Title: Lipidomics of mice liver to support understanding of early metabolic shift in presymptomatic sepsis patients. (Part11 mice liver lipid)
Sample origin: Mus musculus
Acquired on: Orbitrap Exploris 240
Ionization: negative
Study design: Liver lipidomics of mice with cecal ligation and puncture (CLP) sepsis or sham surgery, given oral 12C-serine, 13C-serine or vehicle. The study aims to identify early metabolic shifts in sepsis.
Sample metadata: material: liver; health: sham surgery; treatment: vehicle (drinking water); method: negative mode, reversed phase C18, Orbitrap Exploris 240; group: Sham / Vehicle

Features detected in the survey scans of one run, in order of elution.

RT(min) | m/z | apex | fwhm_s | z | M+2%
1.91 | 684.331 | 1.0e5 | 4 | - | -
1.91 | 834.294 | 9.3e4 | 5 | 1 | -
1.91 | 896.264 | 9.1e4 | 3 | 1 | -
1.93 | 255.822 | 9.6e4 | 31 | - | -
1.94 | 219.845 | 3.4e5 | 32 | - | -
1.94 | 221.842 | 2.2e5 | 32 | - | -
1.94 | 217.866 | 8.2e4 | 30 | - | -
1.95 | 215.868 | 1.3e5 | 31 | - | -
1.95 | 257.819 | 1.1e5 | 31 | - | -
1.97 | 594.378 | 1.5e5 | 5 | - | -
1.98 | 719.091 | 5.6e5 | 5 | 1 | 43
1.98 | 683.004 | 3.7e5 | 3 | 1 | 72
1.98 | 697.974 | 2.7e5 | 4 | 1 | 64
1.98 | 695.977 | 2.5e5 | 3 | - | -
1.98 | 668.032 | 1.9e5 | 5 | 1 | -
1.98 | 665.155 | 1.8e5 | 4 | - | -
1.98 | 658.004 | 1.4e5 | 5 | - | -
2.00 | 720.010 | 5.2e5 | 5 | 1 | 90
2.00 | 623.109 | 4.8e5 | 5 | 1 | -
2.00 | 203.074 | 4.3e5 | 3 | - | -
2.00 | 730.040 | 3.1e5 | 5 | 1 | 39
2.00 | 664.062 | 2.7e5 | 4 | - | -
2.00 | 616.283 | 2.4e5 | 3 | - | -
2.00 | 201.071 | 2.4e5 | 5 | - | -
2.00 | 680.024 | 2.3e5 | 4 | - | -
2.00 | 665.061 | 2.2e5 | 3 | - | -
2.00 | 578.276 | 2.1e5 | 3 | - | -
2.00 | 693.033 | 2.0e5 | 5 | - | -
2.00 | 695.023 | 1.9e5 | 3 | - | -
2.00 | 693.135 | 1.8e5 | 4 | - | -
2.00 | 694.112 | 1.6e5 | 5 | - | -
2.00 | 577.105 | 1.6e5 | 5 | - | -
2.00 | 746.240 | 1.5e5 | 3 | - | -
2.00 | 227.494 | 1.4e5 | 5 | - | -
2.00 | 711.020 | 1.4e5 | 5 | - | -
2.00 | 635.059 | 1.3e5 | 4 | - | -
2.00 | 615.118 | 1.2e5 | 3 | - | -
2.00 | 790.148 | 9.5e4 | 4 | - | -
2.01 | 607.137 | 4.2e5 | 3 | - | -
2.01 | 575.107 | 4.0e5 | 3 | - | -
2.01 | 667.116 | 3.8e5 | 5 | 1 | -
2.01 | 596.278 | 3.7e5 | 3 | - | -
2.01 | 679.024 | 2.9e5 | 3 | - | -
2.01 | 707.019 | 2.6e5 | 5 | 1 | 99
2.01 | 694.222 | 2.3e5 | 4 | - | -
2.01 | 697.020 | 2.3e5 | 3 | 1 | 43
2.01 | 706.018 | 2.2e5 | 4 | - | -
2.01 | 743.133 | 1.9e5 | 4 | 1 | 54
2.01 | 618.057 | 1.9e5 | 3 | 1 | -
2.01 | 538.268 | 1.8e5 | 3 | - | -
2.01 | 807.066 | 1.5e5 | 5 | - | -
2.01 | 724.007 | 1.4e5 | 5 | - | -
2.01 | 703.022 | 1.4e5 | 5 | - | -
2.01 | 666.119 | 1.3e5 | 5 | - | -
2.01 | 606.140 | 1.3e5 | 3 | - | -
2.01 | 892.165 | 1.1e5 | 3 | - | -
2.01 | 632.254 | 1.1e5 | 5 | - | -
2.01 | 299.026 | 9.0e4 | 6 | - | -
2.01 | 277.184 | 8.9e4 | 6 | - | -
2.02 | 561.131 | 3.9e5 | 4 | 1 | -
2.02 | 681.024 | 3.3e5 | 4 | 1 | -
2.02 | 678.255 | 3.3e5 | 4 | 1 | -
2.02 | 677.024 | 1.3e5 | 5 | - | -
2.02 | 705.019 | 1.2e5 | 5 | - | -
2.02 | 525.178 | 1.1e5 | 3 | - | -
2.02 | 446.132 | 8.7e4 | 3 | - | -
2.03 | 489.207 | 3.9e5 | 4 | - | -
2.03 | 539.189 | 3.6e5 | 3 | - | -
2.03 | 889.370 | 3.2e5 | 3 | 1 | 36
2.03 | 457.191 | 3.0e5 | 3 | - | -
2.03 | 456.160 | 2.6e5 | 3 | 1 | -
2.03 | 587.148 | 1.9e5 | 4 | - | -
2.03 | 488.074 | 1.8e5 | 3 | - | -
2.03 | 461.212 | 1.8e5 | 3 | - | -
2.03 | 490.071 | 1.8e5 | 3 | - | -
2.03 | 283.243 | 1.8e5 | 3 | - | -
2.03 | 427.158 | 1.7e5 | 3 | - | -
2.03 | 463.097 | 1.2e5 | 3 | - | -
2.04 | 445.238 | 3.2e5 | 3 | - | -
2.05 | 454.134 | 4.0e5 | 4 | 1 | 67
2.05 | 417.244 | 1.8e5 | 3 | - | -
2.05 | 464.163 | 1.7e5 | 3 | - | -
2.05 | 477.141 | 8.5e4 | 3 | - | -
2.06 | 271.007 | 8.2e4 | 7 | - | -
2.08 | 221.842 | 2.0e5 | 7 | - | -
2.08 | 506.325 | 1.9e5 | 4 | 1 | -
2.08 | 207.837 | 1.6e5 | 5 | - | -
2.08 | 205.840 | 1.6e5 | 5 | - | -
2.08 | 228.960 | 1.5e5 | 8 | - | -
2.08 | 215.868 | 1.2e5 | 7 | - | -
2.08 | 257.819 | 8.3e4 | 5 | - | -
2.09 | 204.974 | 1.5e5 | 5 | - | -
2.09 | 232.764 | 8.1e4 | 6 | - | -
2.09 | 255.822 | 8.0e4 | 5 | - | -
2.10 | 577.085 | 1.7e5 | 4 | 1 | 28
2.10 | 254.957 | 1.2e5 | 6 | - | -
2.12 | 252.996 | 1.1e5 | 9 | - | -
2.13 | 517.240 | 2.4e5 | 7 | 1 | -
2.13 | 494.105 | 2.3e5 | 3 | 1 | -
2.13 | 513.117 | 1.4e5 | 2 | - | -
2.14 | 595.101 | 2.5e5 | 3 | 1 | 39
2.14 | 477.141 | 1.8e5 | 7 | 1 | 42
2.14 | 231.932 | 8.4e4 | 16 | - | -
2.14 | 537.268 | 8.2e4 | 3 | - | -
2.15 | 371.066 | 2.6e5 | 5 | 1 | 26
2.15 | 377.272 | 1.3e5 | 5 | 1 | -
2.15 | 446.845 | 1.1e5 | 7 | - | -
2.15 | 456.862 | 9.8e4 | 13 | - | -
2.15 | 249.978 | 9.3e4 | 13 | - | -
2.15 | 226.966 | 8.3e4 | 6 | - | -
2.16 | 464.163 | 4.8e5 | 6 | 1 | 29
2.16 | 325.184 | 4.7e5 | 5 | 1 | -
2.16 | 311.169 | 4.6e5 | 5 | 1 | -
2.16 | 421.226 | 4.6e5 | 4 | 1 | -
2.16 | 434.872 | 3.2e5 | 116 | 1 | -
2.16 | 513.226 | 3.2e5 | 5 | 1 | -
2.16 | 429.195 | 3.0e5 | 3 | 1 | -
2.16 | 502.859 | 3.0e5 | 12 | 1 | -
2.16 | 507.121 | 2.9e5 | 7 | 1 | -
2.16 | 474.192 | 2.8e5 | 5 | 1 | -
2.16 | 339.200 | 2.5e5 | 5 | 1 | -
2.16 | 683.505 | 2.4e5 | 3 | 1 | -
2.16 | 297.153 | 2.3e5 | 5 | 1 | -
2.16 | 575.197 | 2.2e5 | 4 | 1 | -
2.16 | 277.184 | 2.0e5 | 4 | - | -
2.16 | 752.510 | 1.8e5 | 3 | 1 | -
2.16 | 604.150 | 1.8e5 | 4 | 1 | -
2.16 | 291.200 | 1.7e5 | 5 | - | -
2.16 | 310.870 | 1.6e5 | 9 | - | -
2.16 | 491.155 | 1.6e5 | 5 | - | -
2.16 | 459.291 | 1.5e5 | 4 | 1 | -
2.16 | 265.148 | 1.5e5 | 5 | - | -
2.16 | 672.137 | 1.4e5 | 4 | 1 | -
2.16 | 643.184 | 1.3e5 | 4 | 1 | -
2.16 | 735.520 | 1.2e5 | 3 | - | -
2.16 | 489.155 | 1.2e5 | 5 | - | -
2.16 | 542.179 | 1.1e5 | 5 | 1 | -
2.16 | 488.155 | 1.1e5 | 6 | - | -
2.16 | 293.179 | 1.1e5 | 4 | - | -
2.16 | 632.817 | 1.1e5 | 11 | - | -
2.16 | 576.802 | 9.7e4 | 5 | - | -
2.16 | 485.156 | 9.1e4 | 5 | - | -
2.16 | 493.157 | 9.1e4 | 3 | - | -
2.16 | 305.215 | 9.0e4 | 4 | - | -
2.16 | 785.426 | 9.0e4 | 3 | - | -
2.16 | 507.149 | 8.5e4 | 3 | - | -
2.16 | 240.059 | 8.1e4 | 7 | - | -
2.16 | 224.027 | 8.1e4 | 6 | - | -
2.16 | 375.275 | 8.1e4 | 3 | - | -
2.16 | 500.155 | 7.9e4 | 5 | - | -
2.17 | 223.028 | 4.9e5 | 5 | - | -
2.17 | 248.900 | 2.7e5 | 8 | - | -
2.17 | 570.846 | 2.6e5 | 10 | - | -
2.17 | 801.399 | 2.2e5 | 4 | 1 | 106
2.17 | 731.507 | 2.1e5 | 4 | 1 | -
2.17 | 805.395 | 2.0e5 | 4 | 1 | 35
2.17 | 207.976 | 1.4e5 | 51 | - | -
2.17 | 501.153 | 1.4e5 | 5 | 1 | 77
2.17 | 584.284 | 1.1e5 | 4 | 1 | -
2.17 | 412.192 | 1.0e5 | 5 | - | -
2.17 | 235.926 | 9.1e4 | 16 | - | -
2.17 | 755.507 | 8.8e4 | 6 | - | -
2.17 | 486.192 | 8.5e4 | 5 | - | -
2.17 | 280.941 | 8.1e4 | 16 | - | -
2.17 | 204.957 | 7.9e4 | 11 | - | -
2.18 | 429.266 | 1.8e5 | 6 | 1 | -
2.19 | 452.139 | 1.1e5 | 7 | - | -
2.20 | 489.245 | 1.9e5 | 10 | 1 | -
2.20 | 458.128 | 1.6e5 | 7 | - | -
2.20 | 437.099 | 1.4e5 | 3 | - | -
2.20 | 439.096 | 1.3e5 | 3 | 1 | 68
2.20 | 703.473 | 1.3e5 | 3 | - | -
2.21 | 521.082 | 5.1e5 | 3 | 1 | 31
2.21 | 465.207 | 4.6e5 | 4 | 1 | -
2.21 | 515.190 | 4.4e5 | 3 | 1 | -
2.21 | 432.161 | 3.8e5 | 3 | 1 | -
2.21 | 557.059 | 3.2e5 | 3 | 1 | 59
2.21 | 635.076 | 2.6e5 | 3 | 1 | -
2.21 | 433.190 | 2.2e5 | 4 | 1 | -
2.21 | 403.158 | 2.0e5 | 3 | - | -
2.21 | 299.026 | 2.0e5 | 3 | - | -
2.21 | 437.212 | 1.9e5 | 4 | - | -
2.21 | 563.149 | 1.7e5 | 4 | - | -
2.21 | 631.136 | 1.4e5 | 4 | 1 | -
2.21 | 524.084 | 1.0e5 | 3 | - | -
2.21 | 699.123 | 9.7e4 | 4 | 1 | -
2.21 | 404.165 | 9.6e4 | 3 | - | -
2.21 | 761.093 | 8.8e4 | 4 | - | -
2.22 | 464.074 | 2.0e5 | 4 | 1 | 98
2.22 | 422.132 | 1.5e5 | 3 | 1 | 40
2.22 | 474.103 | 1.3e5 | 4 | 1 | 66
2.22 | 468.069 | 8.3e4 | 4 | - | -
2.22 | 557.237 | 8.3e4 | 4 | - | -
2.24 | 637.050 | 3.3e5 | 4 | 1 | 31
2.24 | 653.104 | 9.8e4 | 5 | - | -
2.25 | 671.100 | 4.6e5 | 5 | 1 | 44
2.25 | 785.092 | 1.0e5 | 3 | 1 | -
2.25 | 623.090 | 1.0e5 | 3 | - | -
2.25 | 591.118 | 8.5e4 | 4 | 1 | 43
2.25 | 707.076 | 8.0e4 | 3 | 1 | 75
